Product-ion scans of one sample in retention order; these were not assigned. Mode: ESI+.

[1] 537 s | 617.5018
strong (>30%): 115.112 173.153 249.113 259.153 269.238 269.865 280.192 295.185 304.187 320.240 335.219 338.108 365.133 405.215 412.366 429.336 459.349 483.371 489.378 608.430 608.921 611.968 612.457 614.536 615.406 615.464 615.504

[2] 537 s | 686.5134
strong (>30%): 107.090 109.062 145.098 163.150 173.151 233.181 235.167 261.209 271.274 309.280 315.286 319.734 331.255 347.251 356.776 359.199 359.764 365.128 369.892 376.876 379.749 411.276 415.833 417.306 441.205 457.346 471.105 483.357 497.266 498.277 539.064 611.414 611.919 640.380 651.481 666.461

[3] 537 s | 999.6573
strong (>30%): 337.105
medium (5-30%): 338.108 685.431 686.433
weak (<5%): 223.082 258.817 327.053 335.178 352.878 365.139 369.781 409.375 418.928 439.196 441.217 505.442 517.380 611.920 663.459 664.453 665.447 669.966 687.432 688.500 704.102 706.832 781.258 893.237 995.608 997.685

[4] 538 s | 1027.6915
strong (>30%): 365.135
medium (5-30%): 366.139 495.286 496.266 685.442 686.443
weak (<5%): 123.081 163.076 297.229 338.986 353.203 366.660 367.139 367.180 368.149 408.049 425.325 440.205 663.464 664.458 686.899 798.546 1024.733

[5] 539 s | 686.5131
strong (>30%): 111.081 129.091 137.062 157.123 189.172 206.137 231.194 234.166 239.172 259.169 259.204 259.230 261.116 267.158 269.718 295.193 309.246 320.250 337.111 337.165 338.112 350.276 371.201 424.321 440.198 447.233 619.434 631.501 640.436 651.492 658.443 666.462 679.458 684.364 684.599 684.640

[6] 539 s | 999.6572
strong (>30%): 337.104
medium (5-30%): 338.108 339.107 685.436 686.440 687.445
weak (<5%): 192.112 212.040 226.954 289.225 337.196 496.268 588.961 680.350 680.469 685.525 859.077 995.728 997.678

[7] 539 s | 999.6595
strong (>30%): 337.105
medium (5-30%): 338.103 338.200 339.111 685.436 686.441
weak (<5%): 206.875 233.117 243.174 304.797 323.354 337.184 393.270 441.209 445.104 494.812 497.268 663.470 687.436 962.747 996.676 997.675 999.647

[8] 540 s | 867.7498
strong (>30%): 115.109 117.093 173.154 174.153 175.130 187.111 214.147 215.158 217.172 229.191 233.177 234.184 243.187 255.242 280.235 289.235 291.204 325.269 365.136 371.244 414.837 427.304 485.376 540.414 541.376 545.366 546.365 681.565 785.358 785.656 786.062 788.205 830.567 859.603 861.942 864.518

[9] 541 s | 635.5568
strong (>30%): 111.119 115.071 115.112 117.091 139.154 141.115 173.155 207.101 215.137 231.195 243.181 259.054 283.271 299.241 299.747 307.751 321.112 327.760 328.259 337.100 395.279 441.362 473.370 564.360 617.960 626.971 627.482 627.996 629.449 629.958 632.091 632.591 633.436 633.477

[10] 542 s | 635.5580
strong (>30%): 115.110 117.091 173.152 233.176 337.098 487.321 626.972 627.477 629.961 633.429 633.476 633.577
medium (5-30%): 101.053 139.919 161.019 261.707 269.713 270.221 272.209 283.268 284.255 284.280 330.239 356.773 357.283 486.369 627.406 633.351

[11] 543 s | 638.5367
strong (>30%): 635.491 635.990 636.491
medium (5-30%): 115.111 117.091 173.153 214.160 231.194 269.719 272.190 328.262 337.107 357.274 626.978 627.477 629.448 629.954 630.461 636.996
weak (<5%): 203.166 369.263 429.275 482.357 601.484 626.873 627.967 628.481

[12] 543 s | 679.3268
strong (>30%): 337.104 365.135
medium (5-30%): 283.263 338.105 366.139 367.144 383.140 439.201 495.264 663.452 664.456
weak (<5%): 147.117 175.128 251.046 255.231 272.208 301.218 327.078 328.083 384.142 440.208 441.213 496.277 607.388 665.459 676.611

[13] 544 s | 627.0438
strong (>30%): 117.092 173.155 231.196 233.175 241.198 243.173 269.719 291.214 298.735 298.767 624.796 625.133
medium (5-30%): 115.112 167.133 185.133 283.261 289.237 299.244 301.219 327.764 328.760 330.236 330.727 356.765 365.130 371.228 371.274 380.952 386.302 423.842 443.294 445.305 505.371 570.137 619.800 625.472

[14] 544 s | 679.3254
strong (>30%): 337.104 365.136
medium (5-30%): 338.107 366.138 367.141 383.135 663.457 664.450
weak (<5%): 112.115 272.186 283.260 327.081 339.106 384.139 439.198 495.266 496.272 665.455 675.445 676.449 676.599 676.970 677.462

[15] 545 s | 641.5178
strong (>30%): 637.965 638.468 638.968
medium (5-30%): 173.153 629.956 630.449 639.471 639.973
weak (<5%): 115.111 214.156 231.193 243.178 291.220 325.191 330.243 372.246 387.271 388.284 429.281 430.281 445.310 507.394

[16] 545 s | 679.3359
strong (>30%): 337.106 365.137
medium (5-30%): 338.107 366.139 663.454
weak (<5%): 142.153 214.147 234.184 251.044 283.264 307.110 327.078 327.291 339.111 347.216 357.682 367.146 385.152 407.314 439.209 440.201 570.901 607.383 618.504 629.465 664.454 665.474 676.604 677.435 677.508

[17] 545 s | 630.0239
strong (>30%): 115.112 173.154 231.196 269.721 626.978 627.479 627.984
medium (5-30%): 115.076 117.090 174.158 175.134 203.163 214.158 243.173 270.220 271.218 272.195 291.224 298.738 309.226 311.221 327.760 329.238 330.745 356.792 369.259 385.809 405.330 429.283 482.380 628.468

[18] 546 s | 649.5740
strong (>30%): 337.104
medium (5-30%): 338.108 646.461
weak (<5%): 255.234 269.250 626.978 637.926 645.954 646.600 646.950 647.468 647.481

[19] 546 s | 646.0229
strong (>30%): 255.231 283.262 337.103 411.358 642.438
medium (5-30%): 113.094 115.111 163.092 195.094 214.158 227.208 262.225 272.714 280.185 324.960 365.132 424.194 462.301 561.388 611.139 613.486 637.434 638.950 640.461 643.143 643.435 644.482

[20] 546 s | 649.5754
strong (>30%): 337.104
medium (5-30%): 173.151 338.108 646.459 646.945 647.461 647.934
weak (<5%): 115.112 117.087 223.103 231.200 233.176 237.234 255.206 255.230 256.235 263.240 293.696 307.197 333.160 338.181 347.154 347.283 352.299 363.182 400.339 637.923 638.449 640.995 641.488 645.952 646.124 646.827 647.339 647.603

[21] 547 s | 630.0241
strong (>30%): 115.111 173.154 231.195 298.740 626.978 627.479 627.976
medium (5-30%): 117.091 174.156 175.132 214.152 232.197 233.175 241.202 243.177 251.181 269.718 270.219 272.199 289.239 291.218 299.243 301.215 308.238 309.223 311.217 327.762 331.236 347.280 356.780 385.812 405.318 411.362 415.331 429.280 628.476

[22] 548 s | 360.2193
strong (>30%): 163.075
medium (5-30%): 105.033 164.079
weak (<5%): 106.036 107.968 127.097 143.084 146.065 149.059 165.083 192.943 209.152 211.161 221.111 276.202 295.190 298.173 317.141 358.092

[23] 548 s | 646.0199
strong (>30%): 117.091 173.153 227.205 255.231 283.265 337.102 637.438 640.991 641.487 642.463 643.465 643.506 644.134 644.469
medium (5-30%): 115.108 251.165 279.167 405.322 411.362 637.370 637.928 637.944 642.002 642.954

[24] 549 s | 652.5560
strong (>30%): 337.104
medium (5-30%): 338.110 339.108 649.508 650.009 650.504
weak (<5%): 283.272 626.965 648.930 649.430 650.394 651.024

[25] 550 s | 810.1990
strong (>30%): 173.156 283.256 365.134 640.425 806.594 808.539 808.679
medium (5-30%): 115.111 159.135 163.125 195.144 265.147 270.241 301.926 337.102 366.133 379.323 537.505 641.472 641.941 671.387 679.986 683.922 712.701 726.578 761.539 774.702 801.110 803.791 805.647 807.513 807.849 808.194

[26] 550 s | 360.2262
strong (>30%): 163.075
medium (5-30%): 105.033 164.078
weak (<5%): 106.036 107.967 192.945 265.182 323.203

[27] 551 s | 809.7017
strong (>30%): 117.092 173.153 175.133 231.198 266.937 283.261 289.238 337.103 365.135 365.181 460.340 484.853 715.511 804.563 806.591 807.529 807.631
medium (5-30%): 158.957 243.943 271.134 293.072 313.184 347.286 350.262 366.127 369.269 421.360 533.268 602.425 735.523 804.123

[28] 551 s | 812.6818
strong (>30%): 809.613 810.116 810.617
medium (5-30%): 101.093 115.112 117.090 157.124 173.120 173.154 174.163 185.891 199.172 203.165 231.187 235.192 250.904 255.063 256.232 277.217 283.262 285.266 323.228 337.099 343.208 365.139 366.139 396.936 429.279 481.999 583.453 648.430 683.407 783.716 788.420 809.528 811.110

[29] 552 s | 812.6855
strong (>30%): 809.615 810.118 810.619
medium (5-30%): 115.114 117.088 173.151 175.162 227.205 231.169 231.196 233.172 284.268 338.115 365.138 366.141 487.333 811.116
weak (<5%): 118.089 201.108 251.204 273.207 482.401 661.445 754.708 796.744

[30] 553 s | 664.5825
strong (>30%): 133.088 159.134 171.144 173.154 175.130 231.197 233.178 269.248 269.718 283.270 307.204 312.299 317.244 321.118 365.128 365.155 373.238 388.776 462.831 495.259 500.369 600.442 603.398 651.482 656.005 656.993 658.468 660.609 661.498 662.459 662.510 662.555

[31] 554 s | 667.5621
strong (>30%): 656.502 664.510 665.012 665.514
medium (5-30%): 115.073 115.110 117.090 173.153 233.175 255.124 255.232 269.725 272.201 298.736 299.733 311.211 312.865 365.133 366.145 369.260 380.262 467.312 497.385 656.010 656.990 658.479 665.132 666.021

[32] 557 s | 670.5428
strong (>30%): 666.989 667.492 667.992
medium (5-30%): 173.160 214.155 658.477 668.495 668.993
weak (<5%): 115.110 174.156 231.197 233.178 243.173 272.191 272.698 301.215 312.228 330.240 429.279 429.338 445.323 563.377 658.971 659.481 659.975 668.117

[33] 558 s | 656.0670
strong (>30%): 115.111 173.153 231.195 233.172 269.719 298.739 327.759 337.102 338.105 339.112 348.277 356.779 385.801 411.359 485.330 654.539
medium (5-30%): 117.088 118.093 153.096 175.134 214.152 249.210 251.186 270.722 272.196 289.240 291.210 299.239 309.232 310.281 311.211 329.268 365.135 371.234 414.823 617.965

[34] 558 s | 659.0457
strong (>30%): 115.112 173.154 233.174 243.175 655.995 656.497 656.997 657.495
medium (5-30%): 107.969 117.091 174.157 231.195 241.199 244.170 251.181 269.719 272.198 289.234 290.238 291.214 298.738 301.214 309.277 327.758 328.264 348.275 356.781 369.271 388.282 401.228 402.233 405.327 412.367 415.831 495.252 655.500

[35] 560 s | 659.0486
strong (>30%): 173.153 231.195 298.738 655.998 656.499 656.997
medium (5-30%): 115.111 117.091 174.156 175.129 185.136 212.179 214.154 233.174 243.176 249.205 269.720 272.201 272.698 289.235 290.239 301.218 301.716 309.230 327.764 330.237 330.734 347.281 359.253 385.793 386.810 405.323 573.393 657.500

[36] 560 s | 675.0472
strong (>30%): 337.105 365.135
medium (5-30%): 173.147 283.267 338.109 366.142
weak (<5%): 85.965 173.169 227.202 280.171 285.273 343.153 423.318 429.311 647.934 666.466 667.477 670.004 670.475 670.965 671.897 671.963 672.495 672.580 673.511

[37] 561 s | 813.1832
strong (>30%): 809.615 810.119 810.617
medium (5-30%): 115.112 117.091 173.154 175.131 231.195 365.133 811.118 811.622
weak (<5%): 101.096 185.139 233.172 234.181 249.205 289.238 369.263 371.243 405.322 427.298 487.323 499.339 561.390 801.099 802.102 805.146 809.517 810.512

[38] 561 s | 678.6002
strong (>30%): 337.104 365.136
medium (5-30%): 338.108 366.140 367.139
weak (<5%): 255.233 283.264 339.111 675.483 675.970 676.476

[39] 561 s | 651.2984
strong (>30%): 337.105
medium (5-30%): 173.154 298.736 338.110 412.360
weak (<5%): 100.088 105.035 117.090 133.100 175.128 176.132 227.170 231.194 233.176 243.134 243.183 255.231 265.186 269.712 270.705 273.187 289.249 291.217 309.279 339.111 347.285 348.277 411.368 423.269 463.368 481.367 647.986 648.489 649.497 649.548

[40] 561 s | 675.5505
strong (>30%): 337.106 365.136
medium (5-30%): 283.261 366.141
weak (<5%): 117.094 173.150 255.229 338.111 637.481 666.452

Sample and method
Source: Homo sapiens
MS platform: maXis
Material: skin swab
Dataset: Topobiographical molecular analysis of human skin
